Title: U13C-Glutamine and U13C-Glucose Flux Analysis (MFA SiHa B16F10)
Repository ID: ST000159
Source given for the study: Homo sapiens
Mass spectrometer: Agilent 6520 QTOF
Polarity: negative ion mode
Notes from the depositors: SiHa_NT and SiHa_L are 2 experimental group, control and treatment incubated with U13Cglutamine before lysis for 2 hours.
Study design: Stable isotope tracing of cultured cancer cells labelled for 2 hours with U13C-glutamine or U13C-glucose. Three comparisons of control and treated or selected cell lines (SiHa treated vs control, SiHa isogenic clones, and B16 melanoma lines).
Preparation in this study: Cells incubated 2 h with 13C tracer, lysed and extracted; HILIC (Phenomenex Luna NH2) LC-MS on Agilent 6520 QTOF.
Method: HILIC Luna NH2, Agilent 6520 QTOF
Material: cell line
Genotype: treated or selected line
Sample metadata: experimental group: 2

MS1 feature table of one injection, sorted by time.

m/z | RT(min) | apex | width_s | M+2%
137.945 | 18.87 | 1.2e3 | 7 | -
248.982 | 18.88 | 3.0e3 | 7 | -
188.913 | 18.88 | 2.9e3 | 4 | -
453.026 | 18.88 | 1.4e3 | 12 | -
236.873 | 18.90 | 2.7e3 | 7 | -
253.028 | 18.90 | 2.0e3 | 10 | -
449.290 | 18.90 | 1.9e3 | 120 | -
150.949 | 18.90 | 1.9e3 | 9 | -
350.868 | 18.90 | 1.4e3 | 7 | -
342.833 | 18.90 | 1.1e3 | 10 | -
212.919 | 18.92 | 2.3e3 | 11 | -
294.888 | 18.93 | 1.6e3 | 7 | -
427.027 | 18.93 | 1.3e3 | 23 | -
432.044 | 18.95 | 1.2e3 | 13 | -
332.861 | 18.95 | 1.2e3 | 14 | -
448.004 | 18.97 | 1.9e3 | 23 | -
463.979 | 18.97 | 1.7e3 | 12 | -
276.861 | 18.97 | 1.5e3 | 10 | -
265.147 | 18.97 | 1.2e3 | 9 | -
806.989 | 18.98 | 2.9e3 | 5 | -
956.976 | 18.98 | 2.1e3 | 4 | -
134.971 | 18.98 | 1.7e3 | 7 | -
326.850 | 18.98 | 1.4e3 | 65 | -
468.994 | 18.98 | 1.3e3 | 6 | -
430.030 | 18.98 | 1.3e3 | 16 | -
342.825 | 18.98 | 1.2e3 | 34 | -
1030.015 | 18.98 | 1.1e3 | 3 | -
254.890 | 19.00 | 2.0e3 | 8 | -
230.861 | 19.00 | 1.6e3 | 35 | -
293.890 | 19.00 | 1.2e3 | 7 | -
260.885 | 19.02 | 1.7e3 | 31 | -
310.895 | 19.03 | 2.7e3 | 8 | -
263.007 | 19.03 | 1.5e3 | 7 | -
428.026 | 19.03 | 1.2e3 | 12 | -
94.981 | 19.05 | 2.5e3 | 165 | -
122.968 | 19.07 | 2.7e3 | 91 | -
176.895 | 19.07 | 2.6e3 | 8 | -
176.926 | 19.07 | 2.6e3 | 8 | -
208.071 | 19.07 | 1.3e3 | 66 | -
238.899 | 19.07 | 1.3e3 | 17 | -
